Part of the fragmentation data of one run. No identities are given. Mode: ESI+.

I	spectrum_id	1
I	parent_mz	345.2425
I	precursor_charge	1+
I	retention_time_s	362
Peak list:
107.086 <31>
121.102 <37>
133.101 <29>
145.101 <38>
157.101 <32>
171.117 <32>
173.133 <28>
187.148 <33>
199.148 <100>
227.180 <90>

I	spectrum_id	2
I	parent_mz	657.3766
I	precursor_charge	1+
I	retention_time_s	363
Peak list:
53.950 <2>
109.102 <2>
121.101 <1>
203.032 <100>
204.036 <3>
303.089 <2>
477.335 <2>
514.865 <1>
613.391 <3>
657.376 <76>

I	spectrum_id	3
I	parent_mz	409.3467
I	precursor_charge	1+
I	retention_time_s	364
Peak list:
95.086 <100>
107.086 <69>
109.102 <60>
121.101 <65>
149.133 <52>
163.148 <53>
175.148 <50>
177.164 <67>
189.164 <87>
203.180 <73>

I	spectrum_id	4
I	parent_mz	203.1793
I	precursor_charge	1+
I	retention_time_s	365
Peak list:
95.086 <45>
105.070 <42>
107.086 <24>
109.102 <33>
119.086 <52>
121.101 <18>
133.101 <80>
147.117 <77>
161.133 <40>
203.180 <100>

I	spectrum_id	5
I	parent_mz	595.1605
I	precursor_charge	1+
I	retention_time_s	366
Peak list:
133.065 <2>
135.044 <15>
297.076 <2>
430.066 <2>
463.102 <10>
549.118 <3>
579.130 <2>
580.136 <11>
581.137 <2>
595.160 <100>

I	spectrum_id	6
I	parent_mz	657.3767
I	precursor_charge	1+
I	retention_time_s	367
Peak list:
63.939 <33>
63.943 <21>
68.974 <3>
89.060 <4>
107.086 <4>
201.015 <4>
203.032 <100>
321.778 <3>
344.813 <3>
657.376 <43>

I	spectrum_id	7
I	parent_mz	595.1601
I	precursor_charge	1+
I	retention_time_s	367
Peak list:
135.044 <26>
136.048 <3>
430.069 <3>
463.102 <10>
464.107 <5>
550.119 <2>
579.129 <3>
580.136 <13>
581.140 <9>
595.160 <100>

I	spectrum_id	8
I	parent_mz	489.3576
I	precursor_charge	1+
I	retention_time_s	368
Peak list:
95.086 <60>
107.086 <59>
109.101 <50>
119.086 <67>
121.101 <63>
133.101 <100>
135.117 <47>
141.091 <42>
145.101 <47>
147.117 <69>

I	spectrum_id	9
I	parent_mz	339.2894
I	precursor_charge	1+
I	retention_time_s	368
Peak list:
55.055 <42>
57.034 <40>
57.071 <50>
67.055 <44>
69.070 <100>
81.070 <64>
83.086 <76>
95.086 <73>
97.102 <50>
109.101 <42>

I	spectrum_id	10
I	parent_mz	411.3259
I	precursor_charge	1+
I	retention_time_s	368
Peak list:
83.086 <70>
95.086 <61>
107.086 <55>
119.086 <66>
121.101 <75>
133.101 <39>
135.117 <37>
175.148 <48>
177.164 <45>
189.164 <100>

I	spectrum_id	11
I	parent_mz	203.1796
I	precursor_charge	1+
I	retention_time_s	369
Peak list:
95.086 <46>
105.070 <46>
107.086 <20>
109.102 <31>
119.086 <49>
121.102 <27>
133.101 <68>
147.117 <81>
161.133 <38>
203.180 <100>

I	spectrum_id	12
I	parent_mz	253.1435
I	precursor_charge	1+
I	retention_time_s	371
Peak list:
137.060 <18>
151.076 <3>
163.075 <8>
165.055 <5>
174.067 <3>
175.075 <4>
179.070 <5>
203.107 <13>
221.117 <100>
222.120 <6>

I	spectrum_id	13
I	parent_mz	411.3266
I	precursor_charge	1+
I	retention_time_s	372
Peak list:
83.086 <51>
95.086 <46>
107.086 <37>
109.102 <29>
119.086 <36>
121.101 <48>
133.101 <27>
175.148 <42>
177.164 <37>
189.164 <100>

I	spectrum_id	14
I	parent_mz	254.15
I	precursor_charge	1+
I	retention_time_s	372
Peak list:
137.060 <23>
163.075 <9>
165.055 <6>
174.068 <4>
175.075 <4>
179.070 <6>
203.107 <15>
204.110 <4>
221.117 <100>
222.121 <30>

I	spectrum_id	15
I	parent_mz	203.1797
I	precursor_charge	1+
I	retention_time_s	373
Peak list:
95.086 <32>
105.070 <36>
107.086 <17>
109.102 <24>
119.086 <36>
121.102 <16>
133.101 <64>
147.117 <63>
161.133 <33>
203.180 <100>

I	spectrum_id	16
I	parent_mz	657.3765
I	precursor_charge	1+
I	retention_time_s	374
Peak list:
64.006 <30>
159.041 <10>
203.032 <100>
204.034 <3>
477.332 <3>
491.981 <2>
613.387 <23>
657.374 <65>

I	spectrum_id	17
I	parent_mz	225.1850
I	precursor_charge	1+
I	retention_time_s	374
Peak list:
55.055 <18>
57.071 <17>
67.055 <40>
69.071 <27>
81.070 <77>
83.086 <17>
95.086 <100>
97.102 <19>
109.101 <58>
123.117 <28>

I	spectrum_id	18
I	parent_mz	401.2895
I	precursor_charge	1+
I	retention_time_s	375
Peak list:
57.071 <100>
69.070 <23>
71.086 <91>
81.070 <39>
83.086 <36>
85.102 <58>
95.086 <69>
97.029 <88>
109.101 <34>
283.263 <36>

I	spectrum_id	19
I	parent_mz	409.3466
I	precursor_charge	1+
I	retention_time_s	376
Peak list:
81.070 <44>
95.086 <100>
107.086 <74>
109.101 <56>
121.101 <54>
133.101 <38>
149.133 <47>
175.148 <41>
177.164 <60>
189.164 <50>

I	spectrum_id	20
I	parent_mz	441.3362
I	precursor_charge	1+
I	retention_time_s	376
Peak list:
81.070 <22>
95.086 <100>
107.086 <20>
109.101 <31>
121.101 <25>
135.117 <21>
283.263 <21>
340.321 <21>
423.326 <74>
441.334 <50>

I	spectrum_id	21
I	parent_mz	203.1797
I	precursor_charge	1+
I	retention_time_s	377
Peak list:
95.086 <33>
105.070 <31>
107.086 <15>
109.102 <22>
119.086 <40>
121.102 <15>
133.101 <49>
147.117 <65>
161.133 <31>
203.180 <100>

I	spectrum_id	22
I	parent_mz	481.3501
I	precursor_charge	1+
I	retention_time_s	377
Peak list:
63.959 <11>
63.962 <1>
92.031 <1>
242.125 <1>
403.306 <1>
421.328 <4>
481.350 <100>

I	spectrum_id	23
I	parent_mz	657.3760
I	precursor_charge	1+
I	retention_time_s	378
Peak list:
63.912 <52>
63.915 <11>
93.031 <3>
99.911 <3>
151.039 <13>
203.032 <54>
303.086 <12>
353.356 <4>
477.332 <6>
657.378 <100>

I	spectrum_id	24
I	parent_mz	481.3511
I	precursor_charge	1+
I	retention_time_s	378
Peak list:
57.979 <1>
63.959 <12>
63.962 <2>
93.071 <1>
99.943 <1>
421.328 <2>
422.329 <1>
435.504 <1>
452.517 <1>
481.351 <100>

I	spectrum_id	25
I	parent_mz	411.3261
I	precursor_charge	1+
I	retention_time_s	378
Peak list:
83.086 <57>
95.086 <62>
107.086 <58>
109.102 <34>
119.086 <62>
121.102 <83>
133.101 <38>
175.148 <53>
177.164 <41>
189.164 <100>

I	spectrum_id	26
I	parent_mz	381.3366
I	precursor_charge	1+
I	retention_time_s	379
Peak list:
67.055 <47>
69.071 <35>
81.070 <86>
83.086 <27>
95.086 <100>
97.102 <24>
109.102 <61>
121.101 <31>
123.117 <28>
135.117 <28>

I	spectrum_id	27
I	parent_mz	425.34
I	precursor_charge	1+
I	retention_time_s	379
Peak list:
81.070 <22>
95.086 <38>
107.086 <27>
109.102 <21>
187.148 <33>
201.164 <25>
205.159 <95>
329.248 <86>
355.263 <53>
425.342 <100>

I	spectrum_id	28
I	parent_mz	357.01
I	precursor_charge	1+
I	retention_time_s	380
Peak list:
63.967 <2>
268.994 <1>
312.999 <1>
313.992 <4>
320.044 <1>
322.043 <1>
340.995 <1>
341.987 <11>
342.991 <1>
357.011 <100>

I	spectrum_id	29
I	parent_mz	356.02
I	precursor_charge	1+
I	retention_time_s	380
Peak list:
266.998 <3>
311.995 <15>
312.999 <5>
313.992 <6>
320.045 <9>
321.048 <3>
339.990 <28>
340.993 <9>
341.987 <16>
356.017 <100>

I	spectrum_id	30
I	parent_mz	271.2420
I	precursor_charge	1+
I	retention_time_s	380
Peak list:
81.070 <63>
95.086 <81>
107.086 <38>
109.101 <50>
135.117 <34>
149.132 <34>
161.133 <51>
175.148 <64>
189.164 <44>
271.242 <100>

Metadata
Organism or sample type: Euphorbiaceae
Acquired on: Q-Exactive Plus
Preparation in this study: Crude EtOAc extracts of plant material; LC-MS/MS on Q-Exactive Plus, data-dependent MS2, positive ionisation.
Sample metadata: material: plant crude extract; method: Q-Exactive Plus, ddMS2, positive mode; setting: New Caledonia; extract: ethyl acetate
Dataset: New Caledonian Euphorbiaceae part2
